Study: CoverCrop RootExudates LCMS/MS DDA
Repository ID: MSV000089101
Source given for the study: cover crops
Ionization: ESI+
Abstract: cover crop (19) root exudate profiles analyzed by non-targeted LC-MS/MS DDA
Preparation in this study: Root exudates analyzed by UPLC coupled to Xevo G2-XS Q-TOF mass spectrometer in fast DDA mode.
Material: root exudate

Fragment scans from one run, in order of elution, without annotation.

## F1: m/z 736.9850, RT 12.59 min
117.0477	4
240.7880	9
427.2420	4
451.8113	4
475.6530	5
543.2003	4
613.7929	4
675.4865	4
685.3676	9
695.9452	4
736.9927	100

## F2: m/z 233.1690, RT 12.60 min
55.0506	5
55.0566	14
69.0398	18
69.0454	22
69.0512	6
117.0691	5
135.1176	7
147.0813	5
151.1217	100
151.1283	36
151.1495	6
161.1069	7
162.1128	6
165.0416	7
175.1099	6
176.1406	7
191.0945	10
203.1496	7
216.1550	11

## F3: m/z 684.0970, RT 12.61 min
204.7653	38
253.9632	27
265.1105	25
270.8200	100
278.9630	33
285.2403	53
298.1243	27
369.8621	29
391.1951	26
399.7408	44
456.3312	32
457.7100	32
560.3354	47
641.4389	29
666.6276	27
682.3842	27

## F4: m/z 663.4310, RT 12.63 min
211.0912	36
249.1321	38
281.2404	64
326.1291	40
334.2075	100
335.2119	40
350.9754	45
386.2577	34
387.0063	36
392.9673	42
427.1913	38
463.1789	40
496.2693	53
501.2453	51
503.4833	64
517.5059	45
591.3448	38
607.4075	55
627.3976	42
641.6490	62

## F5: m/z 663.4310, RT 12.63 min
174.0261	41
192.9997	100
220.1931	84
232.9913	50
285.1492	77
294.2272	45
300.2577	86
317.9452	41
325.1789	48
420.2356	82
421.4111	43
473.1474	45
477.2946	41
551.2751	84
572.8948	45
603.3970	41
640.4108	73
648.6602	41

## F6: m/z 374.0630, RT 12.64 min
73.0397	6
73.0460	30
74.0444	6
105.0696	15
125.0231	6
128.9974	6
161.0217	6
199.0336	6
206.1849	6
207.0427	8
217.0899	6
217.1002	6
225.9655	10
231.0496	7
251.0231	12
251.0982	6
263.0276	7
267.0016	24
267.9940	27
268.0023	100
268.9969	32
269.9898	5
270.9840	6
271.9747	5
284.0698	14
289.0681	7
314.1549	10
356.0551	6
356.0660	6
357.0804	34

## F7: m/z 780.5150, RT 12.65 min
91.0635	9
183.9556	10
270.0684	9
301.0905	10
331.1153	9
355.1584	24
357.2036	14
416.8376	11
486.1082	10
509.2144	16
527.3343	11
570.8547	13
597.5073	27
600.3055	9
610.9971	12
750.3224	12
762.4767	20
776.6445	13
780.5248	100

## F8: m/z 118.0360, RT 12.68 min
51.0239	8
58.0667	4
69.0371	9
77.0391	100
78.0354	11
78.0413	12

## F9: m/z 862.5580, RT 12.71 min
408.8130	5
409.7374	5
416.2245	5
612.9850	5
614.3917	5
640.8743	7
763.5161	13
804.4063	4
807.4091	6
837.9471	5
862.5580	100

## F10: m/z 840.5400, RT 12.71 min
181.0520	3
480.3835	3
584.8578	4
645.1707	3
700.3677	11
714.7150	3
795.0908	3
806.4926	3
807.5387	3
840.5304	100

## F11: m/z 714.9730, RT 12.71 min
91.0537	100
273.1872	56
283.0095	56
319.9265	56
376.3105	56
396.7563	50
483.3782	56
502.2920	58
569.0975	86
631.3146	50
643.4597	69
654.4750	64
658.3776	67
675.3111	56

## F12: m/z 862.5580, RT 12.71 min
139.9906	6
291.2077	7
542.2461	6
585.4501	6
659.0089	15
702.0292	14
717.9384	23
756.4807	7
772.0109	5
780.9703	8
821.3134	6
862.5658	100

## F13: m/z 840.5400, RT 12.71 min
295.1704	7
325.9654	4
410.2289	7
421.0462	5
490.3192	6
621.9813	4
626.1809	6
765.6019	6
772.7844	4
799.0224	5
803.5204	5
804.2339	5
804.4955	5
837.5551	6
840.5352	100

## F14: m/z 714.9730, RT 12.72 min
123.0850	4
247.0621	5
263.1818	6
284.1977	10
288.0882	4
307.1752	4
308.1390	6
443.2819	4
465.3379	4
471.1880	7
574.3857	4
598.4684	5
610.4999	5
641.3771	4
658.3752	4
679.4934	4
696.5289	4
697.4178	8
714.9792	100

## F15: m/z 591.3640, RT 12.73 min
122.9622	28
195.1275	37
210.0882	34
294.1829	28
310.2079	28
328.8457	35
369.9818	28
379.1758	100
439.3435	29
465.0374	31
478.3546	34
509.7718	31
532.3658	37
550.3782	38
556.4247	32
568.3512	37

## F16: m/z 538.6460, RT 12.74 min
89.0603	30
98.1012	72
123.1195	39
133.0914	100
177.1160	48
179.1328	38
196.1311	49
202.1038	30
211.1701	33
279.0588	30
279.2457	30
283.1809	57
284.2630	67
294.1389	33
299.9991	30
301.3129	38
352.9915	30
417.3571	34
434.1796	87
442.2028	30
450.2038	31
455.3193	31
483.3363	30
484.4067	39
490.3656	39
496.8100	39
497.2779	64
497.2930	41
498.2797	48
504.4032	36
505.7386	30
520.5056	31

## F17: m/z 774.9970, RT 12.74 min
173.1151	1
177.1119	1
222.1330	1
223.8818	2
250.1664	1
311.2903	1
340.0456	1
388.2444	1
402.8655	1
641.4481	1
647.5059	1
697.0182	1
724.1674	1
734.4001	2
742.4653	1
753.5137	2
761.6128	1
768.0012	2
775.0025	100

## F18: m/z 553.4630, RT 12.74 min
208.9906	63
216.9216	37
226.8642	38
234.9603	40
263.1266	40
283.1715	38
297.1075	35
341.1867	100
363.0625	48
368.9529	63
412.3903	38
451.9229	48
481.5898	58
493.3630	40
508.3262	40
512.3321	44
513.4067	37
535.2943	40
535.4891	48
536.1655	37

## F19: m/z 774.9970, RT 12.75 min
57.0705	1
117.0884	1
231.1663	1
341.1390	1
400.0771	1
414.2870	1
420.7166	1
437.0621	1
476.9976	1
525.6283	1
546.2816	1
556.4482	1
580.0538	1
593.9680	1
613.1105	1
633.4067	1
640.7658	1
646.5518	1
665.4570	1
691.0905	1
775.0059	100

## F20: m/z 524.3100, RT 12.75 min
89.0558	40
89.0603	38
107.9688	49
133.0867	40
140.8997	100
154.0888	43
257.2217	38
270.2073	43
283.1709	47
285.1970	43
295.9246	77
430.3004	38
441.3077	77
479.1998	60
479.2221	62
481.2904	38

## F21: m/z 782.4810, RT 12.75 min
133.0938	4
217.0430	3
332.2084	2
341.3495	2
352.9326	2
379.0588	3
393.2999	2
394.7939	2
402.2282	3
425.2715	2
469.3592	2
519.2612	2
523.4725	3
602.6035	2
630.8486	2
652.8613	2
665.5422	4
701.1639	2
722.4953	3
765.5059	2
775.0376	2
780.4804	3
782.4908	100

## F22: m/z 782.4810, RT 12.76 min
227.1115	18
259.1313	13
390.2950	13
393.2909	91
393.3124	13
499.3533	20
538.0339	10
571.0618	13
571.2174	10
586.5760	10
658.0880	10
660.9315	11
675.3674	13
741.3470	12
782.4693	100

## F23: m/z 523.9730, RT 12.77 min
161.0192	70
183.0959	73
201.1011	54
227.9646	89
246.0303	100
247.0981	54
283.1799	51
283.2832	51
290.9852	89
305.2251	51
366.9990	81
382.3289	73
393.2590	78
406.3390	49
417.1257	62
464.3732	49
478.3570	54

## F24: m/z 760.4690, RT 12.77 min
61.0539	4
117.0950	5
177.1163	7
212.1519	4
246.1569	7
383.7947	6
404.7459	4
415.2795	4
460.0574	4
501.2204	5
504.0944	5
504.1178	7
573.1619	5
581.9413	4
586.0764	6
624.5240	4
665.4440	7
702.0385	7
730.4714	7
731.4890	5
732.9262	6
747.6102	4
760.4688	100

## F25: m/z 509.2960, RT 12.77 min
141.0278	31
186.2272	75
187.0971	58
197.0864	100
229.0796	31
231.0621	41
232.1510	34
238.2257	44
239.1552	31
253.1059	34
283.1639	36
308.0854	31
312.8067	32
317.3376	31
347.9886	71
350.9526	34
369.2308	41
385.1693	36
398.2085	31
429.3420	49
481.6556	36
492.4706	53

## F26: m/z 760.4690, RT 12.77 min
109.0979	2
115.0817	2
147.0609	2
160.8423	3
161.1119	2
185.1252	5
197.1343	2
206.1333	2
227.1216	2
263.1878	2
375.2016	4
383.1901	2
411.1498	2
445.1031	2
471.8760	3
553.2791	2
567.3911	6
614.3049	2
615.4021	2
675.4344	2
687.4669	3
692.1726	2
709.4720	2
730.4592	2
730.9633	5
730.9894	2
731.4860	7
751.9491	2
753.0356	2
760.4772	100

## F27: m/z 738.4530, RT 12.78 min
155.1782	1
194.1177	1
221.1305	1
280.2283	1
364.3923	1
400.8340	1
401.2629	1
441.2558	1
494.3658	1
503.3040	2
510.7268	2
525.0073	1
549.4758	1
605.3942	1
653.5576	1
656.9207	1
708.9637	1
709.4519	2
709.4762	2
709.9446	1
709.9784	8
738.4612	100

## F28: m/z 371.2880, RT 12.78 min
71.0870	5
83.0479	5
83.0527	10
87.1041	8
101.0577	34
102.0694	5
105.0327	5
109.0979	6
111.0480	100
112.0556	9
113.1268	5
129.0547	37
129.0606	81
146.1000	7
200.2186	5
207.1292	10
217.0483	5
260.0677	6
283.0215	8
303.0083	6
311.1672	5
312.1007	11
331.1525	7
344.3398	5

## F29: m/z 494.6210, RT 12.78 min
95.0859	41
138.0926	50
177.0168	43
253.0832	34
262.0916	36
306.0980	38
337.1615	32
398.3420	54
414.3234	36
449.3465	100

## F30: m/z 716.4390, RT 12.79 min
155.1046	11
157.1048	4
234.1477	4
296.1931	3
309.1973	3
311.1984	3
335.2021	3
488.0385	4
518.8156	3
541.1229	4
630.3680	4
660.0858	6
673.4244	4
682.3007	3
692.4739	3
702.9003	3
716.4470	100
